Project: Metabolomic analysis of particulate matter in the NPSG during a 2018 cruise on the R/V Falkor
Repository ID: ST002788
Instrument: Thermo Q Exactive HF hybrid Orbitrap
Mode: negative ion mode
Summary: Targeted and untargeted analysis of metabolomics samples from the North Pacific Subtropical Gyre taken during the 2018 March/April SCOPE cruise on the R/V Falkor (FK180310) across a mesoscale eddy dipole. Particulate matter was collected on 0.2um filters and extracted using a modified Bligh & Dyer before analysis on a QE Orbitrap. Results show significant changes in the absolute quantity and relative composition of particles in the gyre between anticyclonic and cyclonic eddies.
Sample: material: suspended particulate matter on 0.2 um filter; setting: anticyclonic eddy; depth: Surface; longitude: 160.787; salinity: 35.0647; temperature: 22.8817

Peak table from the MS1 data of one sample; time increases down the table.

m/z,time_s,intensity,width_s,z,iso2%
136.051,598,3.4e5,7,-,-
175.061,598,3.4e5,71,-,-
65.013,598,3.0e5,6,-,-
68.013,598,2.7e5,4,-,-
66.009,598,2.7e5,5,-,-
163.062,598,2.6e5,7,-,-
189.077,598,2.4e5,44,-,-
186.078,598,2.2e5,11,-,-
107.024,598,2.1e5,7,-,-
65.997,598,1.9e5,25,-,-
124.051,598,1.8e5,9,-,-
150.066,598,1.8e5,10,-,-
95.024,598,1.7e5,6,-,-
125.034,598,1.5e5,16,-,-
162.067,598,1.4e5,8,-,-
116.024,598,1.3e5,8,-,-
245.103,598,1.2e5,109,-,-
149.046,598,1.2e5,13,-,-
167.836,598,9.9e4,22,-,-
111.019,598,9.7e4,16,-,-
99.019,598,9.0e4,22,-,-
203.056,599,9.0e4,51,-,-
130.040,600,3.2e5,9,-,-
168.004,600,8.6e4,25,-,-
117.018,601,5.5e5,40,-,-
121.051,601,3.0e5,19,-,-
121.040,601,1.0e5,14,-,-
202.073,601,9.9e4,12,-,-
225.089,601,9.2e4,8,-,-
105.959,602,2.4e5,99,-,-
273.135,602,1.2e5,28,-,-
168.015,602,9.6e4,13,-,-
134.864,603,3.1e5,16,-,-
379.083,603,1.5e5,6,-,-
61.027,603,1.4e5,21,-,-
341.109,604,5.5e5,13,-,-
129.055,604,3.5e5,24,-,-
391.123,604,2.7e5,13,-,-
155.070,604,1.1e5,36,-,-
60.974,604,1.1e5,6,-,-
388.123,604,1.0e5,12,-,-
140.918,604,9.8e4,13,-,-
61.009,604,9.0e4,6,-,-
60.983,605,6.9e5,5,-,-
159.065,605,4.2e5,56,-,-
60.869,605,3.8e5,18,-,-
377.086,605,2.8e5,10,-,-
107.024,605,2.3e5,5,-,-
352.146,605,2.3e5,9,-,-
152.970,605,9.6e4,27,-,-
61.002,606,3.4e5,5,-,-
60.982,607,6.2e5,4,-,-
375.119,607,1.6e5,16,-,-
89.023,607,2.1e5,37,-,-
96.953,607,1.3e5,34,-,-
111.044,607,8.8e4,22,-,-
60.957,608,1.3e5,14,-,-
173.045,609,6.5e5,116,-,-
244.985,609,1.0e5,24,-,-
60.870,610,2.8e5,4,-,-
61.017,611,4.5e5,11,-,-
143.070,611,3.4e5,59,-,-
71.013,611,1.7e5,29,-,-
115.003,612,5.3e5,18,-,-
60.979,612,1.2e5,15,-,-
61.004,612,1.1e5,33,-,-
121.028,613,3.3e5,60,-,-
61.027,613,1.7e5,12,-,-
187.097,613,1.6e5,24,-,-
61.009,613,1.1e5,10,-,-
113.060,613,1.1e5,68,-,-
61.017,615,2.4e5,11,-,-
275.114,615,9.4e4,9,-,-
165.018,616,5.7e5,22,-,-
65.013,616,3.3e5,12,-,-
227.201,616,9.0e4,39,-,-
66.009,616,1.9e5,13,-,-
60.974,618,1.2e5,7,-,-
90.009,618,1.2e5,11,-,-
333.156,618,8.8e4,30,-,-
166.054,619,1.6e5,179,-,-
227.327,619,1.2e5,15,-,-
133.051,620,2.4e5,7,-,-
110.035,620,1.9e5,16,-,-
61.007,620,1.4e5,42,-,-
83.993,620,9.5e4,43,-,-
144.056,620,8.6e4,12,-,-
148.051,621,2.9e5,7,-,-
163.062,621,2.7e5,14,-,-
65.997,621,1.8e5,15,-,-
61.027,621,1.8e5,9,-,-
134.035,622,2.7e5,8,-,-
60.956,622,1.9e5,14,-,-
60.974,622,1.2e5,9,-,-
111.055,622,1.1e5,20,-,-
153.948,622,9.2e4,15,-,-
350.867,622,9.1e4,30,-,-
60.967,623,6.4e5,4,-,-
60.870,623,3.5e5,6,-,-
130.040,623,3.4e5,8,-,-
129.055,623,3.3e5,44,-,-
146.071,623,1.2e5,6,-,-
183.067,623,1.1e5,9,-,-
125.034,623,1.0e5,16,-,-
190.073,623,9.2e4,6,-,-
96.008,624,1.1e5,14,-,-
97.065,625,1.7e5,64,-,-
237.124,625,1.1e5,52,-,-
217.108,625,1.0e5,92,-,-
224.918,625,8.7e4,16,-,-
317.161,626,9.3e4,43,-,-
117.055,626,9.6e4,50,-,-
207.953,626,8.7e4,15,-,-
74.024,627,3.0e5,25,-,-
174.889,627,1.4e5,11,-,-
161.081,628,2.4e5,124,-,-
149.994,628,1.6e5,37,-,-
153.018,628,1.0e5,5,-,-
152.034,628,9.6e4,29,-,-
155.070,628,9.1e4,13,-,-
60.869,629,4.2e5,8,-,-
127.039,629,2.4e5,123,-,-
60.974,629,1.4e5,12,-,-
60.016,629,1.1e5,8,-,-
76.969,630,4.5e5,150,-,-
277.129,630,2.5e5,88,-,-
60.957,631,1.9e5,14,-,-
61.027,631,1.7e5,25,-,-
221.066,632,1.7e5,81,-,-
119.024,632,1.3e5,9,-,-
116.019,632,1.2e5,65,-,-
134.960,633,2.5e5,87,-,-
61.036,633,1.9e5,33,-,-
127.896,633,1.2e5,76,-,-
116.927,633,9.6e4,7,-,-
351.041,634,5.9e5,26,-,-
121.051,635,3.6e5,18,-,-
105.045,635,2.9e5,11,-,-
227.323,635,1.6e5,50,-,-
101.034,635,1.3e5,43,-,-
213.089,635,1.3e5,7,-,-
202.073,635,9.6e4,9,-,-
133.059,635,8.8e4,7,-,-
98.973,635,8.7e4,9,-,-
92.024,636,5.9e5,5,-,-
171.067,636,4.0e5,13,-,-
66.009,636,3.9e5,7,-,-
163.062,636,3.8e5,5,-,-
136.051,636,3.7e5,7,-,-
134.035,636,3.6e5,10,-,-
122.035,636,3.3e5,10,-,-
150.066,636,3.2e5,9,-,-
133.051,636,2.9e5,12,-,-
81.045,636,2.7e5,9,-,-
108.019,636,2.4e5,6,-,-
147.067,636,2.3e5,9,-,-
93.008,636,2.2e5,9,-,-
198.078,636,1.6e5,12,-,-
111.019,636,1.6e5,6,-,-
172.062,636,1.3e5,12,-,-
160.051,636,1.3e5,21,-,-
133.040,636,1.1e5,11,-,-
91.029,637,5.0e5,12,-,-
65.013,637,4.3e5,5,-,-
68.013,637,3.9e5,4,-,-
61.017,637,2.8e5,19,-,-
123.055,637,2.1e5,24,-,-
138.066,637,1.6e5,5,-,-
201.113,637,1.3e5,33,-,-
99.019,637,1.0e5,10,-,-
92.927,638,8.9e4,16,-,-
291.145,638,8.8e4,4,-,-
346.056,638,8.8e4,12,-,-
125.899,641,2.7e5,89,-,-
60.974,641,1.3e5,17,-,-
107.037,641,9.4e4,6,-,-
152.970,642,1.1e5,23,-,-
206.075,642,8.9e4,7,-,-
60.870,643,4.7e5,11,-,-
99.044,644,2.4e5,98,-,-
61.036,644,1.8e5,33,-,-
96.976,644,1.5e5,79,-,-
243.124,644,1.4e5,119,-,-
60.979,644,1.0e5,14,-,-
117.054,644,9.2e4,11,-,-
65.013,645,5.8e5,4,-,-
68.013,645,5.7e5,11,-,-
66.009,645,5.2e5,9,-,-
65.997,645,3.7e5,7,-,-
108.019,645,3.2e5,6,-,-
110.035,645,2.6e5,11,-,-
95.979,645,2.6e5,83,-,-
124.051,645,2.6e5,10,-,-
96.008,645,1.7e5,19,-,-
149.046,645,1.7e5,29,-,-
99.019,645,1.5e5,12,-,-
125.035,645,1.4e5,15,-,-
121.040,645,1.3e5,11,-,-
60.016,645,1.1e5,17,-,-
183.067,645,9.2e4,14,-,-
98.973,645,8.9e4,5,-,-
118.040,646,4.3e5,9,-,-
157.051,646,4.0e5,12,-,-
120.056,646,4.0e5,11,-,-
90.009,646,2.3e5,9,-,-
144.056,646,2.0e5,6,-,-
146.071,646,1.6e5,22,-,-
216.089,646,1.4e5,9,-,-
210.078,646,1.2e5,8,-,-
94.963,646,1.0e5,72,-,-
203.056,646,1.0e5,23,-,-
135.982,646,9.7e4,23,-,-
116.024,646,9.4e4,9,-,-
154.946,647,1.0e5,5,-,-
137.035,648,1.4e5,25,-,-
180.030,648,1.2e5,7,-,-
174.940,648,1.1e5,55,-,-
237.124,648,8.8e4,21,-,-
184.007,649,9.1e4,23,-,-
217.072,649,9.1e4,34,-,-
85.028,650,2.8e5,127,-,-
259.119,650,1.9e5,90,-,-
111.055,650,1.5e5,15,-,-
190.073,650,1.1e5,9,-,-
82.029,651,3.3e5,7,-,-
128.034,651,2.6e5,12,-,-
102.055,651,2.0e5,12,-,-
114.018,651,1.5e5,39,-,-
94.029,651,8.6e4,12,-,-
186.025,652,2.6e5,11,-,-
117.055,652,9.4e4,10,-,-
138.019,652,9.0e4,52,-,-
60.967,653,5.6e5,7,-,-
317.055,653,4.4e5,19,-,-
61.017,653,2.6e5,5,-,-
111.926,653,1.4e5,10,-,-
158.007,653,1.2e5,44,-,-
348.870,654,3.8e5,86,-,-
172.957,654,2.0e5,62,-,-
185.154,654,1.1e5,43,-,-
196.025,655,1.7e5,52,-,-
157.086,655,1.5e5,62,-,-
273.098,655,1.0e5,5,-,-
350.867,655,9.6e4,20,-,-
227.201,655,9.2e4,12,-,-
61.001,655,6.9e5,10,-,-
135.970,656,2.4e5,89,-,-
291.145,656,1.1e5,8,-,-
263.114,656,9.1e4,22,-,-
61.009,657,1.1e5,11,-,-
60.974,658,1.4e5,14,-,-
93.008,658,1.1e5,23,-,-
72.992,658,9.6e4,9,-,-
60.983,659,6.7e5,11,-,-
60.870,659,5.4e5,6,-,-
352.146,659,2.2e5,13,-,-
60.957,659,1.9e5,29,-,-
61.009,659,1.4e5,16,-,-
103.039,659,1.3e5,88,-,-
126.903,659,1.1e5,6,-,-
389.126,660,5.5e5,13,-,-
60.975,660,1.0e5,5,-,-
191.056,661,5.2e5,98,-,-
375.119,661,2.1e5,10,-,-
341.109,661,1.1e5,10,-,-
198.078,661,1.1e5,12,-,-
391.123,662,1.4e5,14,-,-
111.044,662,8.8e4,11,-,-
94.963,663,1.3e5,20,-,-
346.872,664,5.8e5,139,-,-
87.008,664,4.3e5,180,-,-
153.018,664,1.1e5,22,-,-
172.009,664,1.0e5,10,-,-
95.957,665,1.1e5,14,-,-
97.972,665,9.9e4,9,-,-
132.029,666,4.0e5,12,-,-
143.107,666,3.2e5,151,-,-
150.958,666,1.5e5,20,-,-
135.944,666,1.2e5,24,-,-
61.010,666,1.0e5,7,-,-
90.009,667,1.7e5,17,-,-
160.051,667,9.7e4,23,-,-
61.027,668,2.3e5,20,-,-
60.974,668,1.1e5,6,-,-
131.034,669,5.8e5,33,-,-
80.011,669,1.2e5,49,-,-
184.007,669,1.0e5,13,-,-
114.019,669,9.8e4,20,-,-
152.970,669,9.8e4,19,-,-
208.941,669,9.4e4,33,-,-
96.953,670,1.1e5,4,-,-
237.124,670,1.1e5,8,-,-
74.961,670,9.6e4,8,-,-
144.056,671,1.5e5,13,-,-
172.062,671,1.1e5,12,-,-
216.089,671,9.2e4,17,-,-
60.869,672,4.1e5,8,-,-
61.005,672,1.0e5,20,-,-
99.019,673,1.2e5,29,-,-
60.967,674,5.1e5,5,-,-
60.977,674,1.1e5,10,-,-
138.066,674,1.3e5,34,-,-
60.016,674,9.5e4,17,-,-
61.010,675,1.7e5,11,-,-
87.044,676,3.8e5,191,-,-
108.936,676,3.4e5,59,-,-
227.325,677,1.7e5,43,-,-
116.933,678,1.4e5,20,-,-
273.135,678,1.3e5,43,-,-
333.156,678,1.2e5,10,-,-
207.953,678,1.2e5,24,-,-
189.040,679,2.6e5,74,-,-
289.129,679,1.6e5,115,-,-
61.017,680,4.0e5,4,-,-
177.040,680,2.3e5,33,-,-
152.034,681,1.1e5,18,-,-
256.947,682,9.5e4,5,-,-
136.076,682,9.5e4,18,-,-
68.013,683,3.5e5,4,-,-
107.024,683,2.2e5,7,-,-
148.032,683,1.1e5,24,-,-
155.071,683,9.4e4,29,-,-
257.939,684,1.4e5,12,-,-
184.007,684,1.3e5,16,-,-
60.869,685,4.8e5,6,-,-
61.027,685,1.8e5,19,-,-
61.009,687,1.9e5,17,-,-
60.974,687,1.6e5,22,-,-
60.978,688,1.1e5,5,-,-
237.124,688,9.1e4,11,-,-
256.236,689,5.2e5,201,-,-
118.022,690,9.4e4,6,-,-
118.040,691,3.6e5,5,-,-
105.045,691,3.5e5,5,-,-
61.036,691,1.8e5,20,-,-
174.940,691,1.1e5,43,-,-
168.004,691,8.7e4,18,-,-
77.053,692,2.1e5,11,-,-
111.055,692,1.4e5,15,-,-
185.154,692,8.5e4,5,-,-
157.123,693,3.8e5,435,-,-
217.108,693,1.0e5,20,-,-
73.028,693,4.6e5,121,-,-
97.040,693,1.0e5,10,-,-
100.039,693,8.9e4,7,-,-
137.035,694,1.2e5,18,-,-
136.979,695,1.0e5,13,-,-
61.036,696,1.7e5,16,-,-
138.066,696,1.3e5,17,-,-
97.972,696,8.8e4,18,-,-
65.013,697,6.2e5,4,-,-
60.869,697,5.6e5,8,-,-
92.024,697,4.5e5,10,-,-
136.051,697,3.9e5,9,-,-
66.009,697,3.6e5,12,-,-
65.997,697,2.7e5,13,-,-
231.087,697,1.1e5,15,-,-
185.154,697,1.0e5,6,-,-
72.008,697,9.8e4,6,-,-
116.927,697,8.9e4,10,-,-
249.977,698,6.9e5,201,-,-
61.027,698,2.2e5,24,-,-
113.023,698,9.9e4,16,-,-
208.949,698,9.8e4,34,-,-
202.073,698,9.0e4,6,-,-
291.145,698,8.5e4,11,-,-
134.981,699,6.6e5,14,-,-
171.015,699,2.8e5,10,-,-
90.009,699,1.9e5,13,-,-
63.999,699,1.2e5,9,-,-
131.035,700,4.7e5,5,-,-
118.040,700,4.5e5,4,-,-
157.051,700,3.7e5,5,-,-
130.040,700,3.4e5,12,-,-
105.045,700,3.3e5,9,-,-
171.067,700,3.3e5,8,-,-
134.035,700,2.9e5,10,-,-
186.078,700,2.7e5,10,-,-
227.322,700,1.8e5,21,-,-
144.056,700,1.4e5,12,-,-
146.071,700,1.1e5,9,-,-
213.089,700,1.0e5,6,-,-
152.970,700,9.0e4,10,-,-
83.049,701,1.3e5,145,-,-
100.984,702,1.7e5,38,-,-
257.939,702,1.6e5,11,-,-
158.007,702,1.3e5,38,-,-
227.201,702,1.1e5,14,-,-
128.034,702,8.9e4,24,-,-
61.036,702,1.8e5,15,-,-
177.077,703,1.9e5,5,-,-
149.046,703,1.5e5,16,-,-
123.901,704,5.6e5,68,-,-
60.974,705,1.3e5,30,-,-
83.993,705,1.2e5,48,-,-
148.032,705,1.1e5,20,-,-
111.019,706,1.1e5,36,-,-
185.154,707,1.4e5,5,-,-
138.019,707,1.1e5,26,-,-
61.009,708,1.4e5,15,-,-
